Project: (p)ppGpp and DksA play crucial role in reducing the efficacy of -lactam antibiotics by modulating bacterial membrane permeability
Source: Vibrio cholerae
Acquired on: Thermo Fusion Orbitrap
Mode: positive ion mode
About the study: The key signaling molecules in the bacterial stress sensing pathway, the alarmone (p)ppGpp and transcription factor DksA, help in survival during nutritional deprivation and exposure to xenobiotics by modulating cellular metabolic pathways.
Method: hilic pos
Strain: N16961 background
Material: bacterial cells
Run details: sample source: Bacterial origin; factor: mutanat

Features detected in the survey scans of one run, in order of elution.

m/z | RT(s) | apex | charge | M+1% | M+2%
392.9850 | 359 | 2.1e4 | - | - | -
344.0912 | 359 | 1.6e4 | - | - | -
396.9630 | 359 | 1.5e4 | - | - | -
203.1390 | 359 | 1.2e4 | - | - | -
376.1017 | 359 | 9.2e3 | - | - | -
144.9275 | 359 | 7.2e3 | - | - | -
96.9278 | 359 | 6.8e3 | - | - | -
115.0867 | 359 | 5.7e3 | - | - | -
89.0598 | 359 | 4.9e3 | - | - | -
259.1653 | 361 | 4.0e4 | - | - | -
397.3063 | 361 | 1.9e4 | - | - | -
210.9406 | 361 | 1.8e4 | - | - | -
117.1023 | 361 | 1.6e4 | - | - | -
208.1180 | 361 | 1.3e4 | - | - | -
923.4607 | 361 | 1.0e4 | - | - | -
215.1390 | 361 | 9.7e3 | - | - | -
620.0171 | 362 | 6.8e4 | - | - | -
276.1079 | 362 | 5.4e4 | - | - | -
673.9467 | 362 | 4.9e4 | - | - | -
199.1567 | 362 | 3.6e4 | - | - | -
220.0816 | 362 | 3.6e4 | - | - | -
657.9729 | 362 | 3.4e4 | - | - | -
530.0684 | 362 | 2.3e4 | - | - | -
486.0424 | 362 | 1.2e4 | - | - | -
334.1609 | 362 | 1.1e4 | - | - | -
169.1336 | 362 | 1.0e4 | - | - | -
923.7113 | 362 | 8.6e3 | - | - | -
377.2629 | 362 | 6.2e3 | - | - | -
199.1077 | 362 | 5.5e3 | - | - | -
446.9371 | 364 | 5.7e4 | - | - | -
189.1234 | 364 | 5.6e4 | - | - | -
630.0710 | 364 | 5.5e4 | - | - | -
430.9633 | 364 | 5.4e4 | - | - | -
500.0579 | 364 | 4.9e4 | - | - | -
558.0635 | 364 | 2.8e4 | - | - | -
648.2725 | 364 | 2.6e4 | - | - | -
313.0910 | 364 | 2.4e4 | - | - | -
559.0951 | 364 | 1.6e4 | - | - | -
556.0250 | 364 | 1.6e4 | - | - | -
300.0481 | 364 | 1.6e4 | - | - | -
192.1595 | 364 | 1.5e4 | - | - | -
206.1023 | 364 | 1.4e4 | - | - | -
186.0761 | 364 | 1.3e4 | - | - | -
176.0917 | 364 | 1.2e4 | - | - | -
254.1235 | 364 | 9.3e3 | - | - | -
274.1398 | 364 | 8.3e3 | - | - | -
604.0434 | 364 | 8.2e3 | - | - | -
190.1074 | 364 | 5.9e3 | - | - | -
200.1757 | 366 | 6.6e4 | - | - | -
285.0848 | 366 | 5.9e4 | - | - | -
757.2654 | 366 | 5.4e4 | 1 | 39 | -
371.0254 | 366 | 5.2e4 | - | - | -
375.1147 | 366 | 4.7e4 | - | - | -
457.1119 | 366 | 4.1e4 | 1 | 22 | -
225.9703 | 366 | 3.6e4 | - | - | -
131.0340 | 366 | 3.6e4 | - | - | -
308.0911 | 366 | 3.3e4 | - | - | -
697.5224 | 366 | 3.0e4 | - | - | -
344.1818 | 366 | 2.5e4 | - | - | -
712.2438 | 366 | 2.1e4 | - | - | -
286.0325 | 366 | 2.1e4 | - | - | -
227.0339 | 366 | 2.0e4 | - | - | -
134.0812 | 366 | 1.8e4 | - | - | -
290.1347 | 366 | 1.8e4 | - | - | -
275.1242 | 366 | 9.6e3 | - | - | -
213.0982 | 366 | 9.4e3 | - | - | -
145.1336 | 366 | 9.2e3 | - | - | -
224.1129 | 366 | 8.7e3 | - | - | -
495.0678 | 366 | 7.9e3 | - | - | -
149.0575 | 368 | 6.5e4 | - | - | -
605.0181 | 368 | 6.2e4 | - | - | -
405.0095 | 368 | 5.5e4 | - | - | -
157.0608 | 368 | 5.2e4 | - | - | -
339.2392 | 368 | 5.1e4 | - | - | -
262.1035 | 368 | 3.8e4 | - | - | -
132.0768 | 368 | 3.7e4 | - | - | -
576.0741 | 368 | 3.6e4 | - | - | -
159.0764 | 368 | 3.4e4 | - | - | -
187.1077 | 368 | 3.3e4 | - | - | -
148.0377 | 368 | 3.2e4 | - | - | -
897.2165 | 368 | 3.1e4 | - | - | -
469.2770 | 368 | 3.0e4 | 1 | 22 | -
422.0361 | 368 | 2.3e4 | - | - | -
207.0976 | 368 | 2.3e4 | - | - | -
315.1088 | 368 | 2.2e4 | - | - | -
568.1379 | 368 | 2.2e4 | - | - | -
148.0969 | 368 | 1.9e4 | - | - | -
282.1185 | 368 | 1.7e4 | - | - | -
277.1395 | 368 | 1.6e4 | - | - | -
266.1235 | 368 | 1.6e4 | - | - | -
174.0873 | 368 | 1.5e4 | - | - | -
146.0812 | 368 | 1.2e4 | - | - | -
85.0285 | 368 | 1.2e4 | - | - | -
297.2173 | 368 | 1.1e4 | - | - | -
233.1132 | 368 | 1.1e4 | - | - | -
180.0768 | 368 | 8.9e3 | - | - | -
127.0979 | 368 | 7.5e3 | - | - | -
213.2325 | 368 | 7.1e3 | - | - | -
427.3783 | 368 | 5.4e3 | - | - | -
728.2269 | 369 | 5.6e4 | - | - | -
517.0027 | 369 | 5.0e4 | - | - | -
144.0656 | 369 | 4.6e4 | - | - | -
276.1190 | 369 | 4.3e4 | - | - | -
213.1234 | 369 | 3.9e4 | - | - | -
343.1235 | 369 | 3.7e4 | - | - | -
472.0964 | 369 | 3.6e4 | - | - | -
566.0887 | 369 | 3.3e4 | - | - | -
314.0749 | 369 | 2.7e4 | - | - | -
134.0449 | 369 | 2.7e4 | - | - | -
331.0538 | 369 | 2.4e4 | - | - | -
74.0602 | 369 | 2.4e4 | - | - | -
293.1496 | 369 | 2.2e4 | - | - | -
550.1147 | 369 | 2.1e4 | - | - | -
808.3569 | 369 | 2.0e4 | - | - | -
483.9937 | 369 | 1.9e4 | - | - | -
164.0917 | 369 | 1.5e4 | - | - | -
127.0391 | 369 | 1.5e4 | - | - | -
238.1285 | 369 | 1.4e4 | - | - | -
145.0496 | 369 | 1.1e4 | - | - | -
285.0983 | 369 | 1.1e4 | - | - | -
112.0758 | 369 | 1.0e4 | - | - | -
248.0910 | 369 | 5.7e3 | - | - | -
162.1125 | 371 | 6.8e4 | - | - | -
620.0999 | 371 | 5.5e4 | - | - | -
291.1187 | 371 | 4.4e4 | - | - | -
621.8418 | 371 | 4.3e4 | 2 | 77 | -
306.1297 | 371 | 3.9e4 | - | - | -
730.2430 | 371 | 3.5e4 | - | - | -
266.0884 | 371 | 3.0e4 | - | - | -
257.1860 | 371 | 2.9e4 | - | - | -
349.0675 | 371 | 2.6e4 | - | - | -
455.0120 | 371 | 2.4e4 | - | - | -
728.1430 | 371 | 1.7e4 | - | - | -
246.1095 | 371 | 1.1e4 | - | - | -
230.1499 | 371 | 1.0e4 | - | - | -
285.1194 | 373 | 5.2e4 | - | - | -
423.9822 | 373 | 4.5e4 | - | - | -
129.0659 | 373 | 3.8e4 | - | - | -
522.0726 | 373 | 3.5e4 | - | - | -
370.0524 | 373 | 3.2e4 | - | - | -
184.1445 | 373 | 3.1e4 | - | - | -
331.0450 | 373 | 2.9e4 | - | - | -
315.0590 | 373 | 2.5e4 | - | - | -
716.2633 | 373 | 2.5e4 | - | - | -
362.9991 | 373 | 2.2e4 | - | - | -
408.0083 | 373 | 1.7e4 | - | - | -
695.1336 | 373 | 1.5e4 | - | - | -
257.0535 | 373 | 1.5e4 | - | - | -
311.0043 | 373 | 1.3e4 | - | - | -
365.0494 | 373 | 1.3e4 | - | - | -
342.0697 | 373 | 1.3e4 | - | - | -
164.0567 | 373 | 1.2e4 | - | - | -
97.0285 | 373 | 1.2e4 | - | - | -
672.1063 | 373 | 1.0e4 | - | - | -
347.0251 | 373 | 8.2e3 | - | - | -
502.0367 | 373 | 8.1e3 | - | - | -
219.0976 | 375 | 6.5e4 | - | - | -
182.0924 | 375 | 5.9e4 | - | - | -
464.0814 | 375 | 5.3e4 | - | - | -
387.0104 | 375 | 4.1e4 | - | - | -
521.8166 | 375 | 3.6e4 | 2 | 35 | -
112.8958 | 375 | 3.4e4 | - | - | -
640.0454 | 375 | 3.1e4 | - | - | -
248.9328 | 375 | 3.1e4 | - | - | -
288.2031 | 375 | 2.8e4 | - | - | -
336.1402 | 375 | 2.6e4 | - | - | -
176.8753 | 375 | 2.6e4 | - | - | -
130.0976 | 375 | 2.3e4 | - | - | -
270.1813 | 375 | 2.2e4 | - | - | -
400.9550 | 375 | 2.1e4 | - | - | -
306.9382 | 375 | 1.6e4 | - | - | -
246.9171 | 375 | 1.5e4 | - | - | -
132.0656 | 375 | 1.5e4 | - | - | -
377.1303 | 375 | 1.5e4 | - | - | -
325.2235 | 375 | 1.4e4 | - | - | -
248.0319 | 375 | 1.3e4 | - | - | -
232.9588 | 375 | 1.3e4 | - | - | -
371.0365 | 375 | 9.2e3 | - | - | -
208.1332 | 375 | 8.7e3 | - | - | -
268.9824 | 375 | 8.2e3 | - | - | -
137.0589 | 375 | 8.1e3 | - | - | -
284.2949 | 375 | 5.3e3 | - | - | -
166.0532 | 376 | 6.2e4 | - | - | -
302.0636 | 376 | 4.9e4 | - | - | -
137.0459 | 376 | 4.2e4 | - | - | -
285.0848 | 376 | 3.8e4 | - | - | -
340.0195 | 376 | 3.6e4 | - | - | -
696.5383 | 376 | 1.8e4 | - | - | -
227.1139 | 376 | 1.7e4 | - | - | -
201.1234 | 376 | 1.3e4 | - | - | -
175.0017 | 376 | 1.1e4 | - | - | -
363.0813 | 376 | 1.0e4 | - | - | -
70.0653 | 376 | 9.1e3 | - | - | -
104.9924 | 376 | 7.2e3 | - | - | -
290.2691 | 376 | 6.1e3 | - | - | -
559.0227 | 378 | 6.3e4 | 1 | 16 | -
583.4543 | 378 | 5.2e4 | 1 | 34 | -
284.0530 | 378 | 5.0e4 | - | - | -
596.9788 | 378 | 4.6e4 | - | - | -
116.0108 | 378 | 4.5e4 | - | - | -
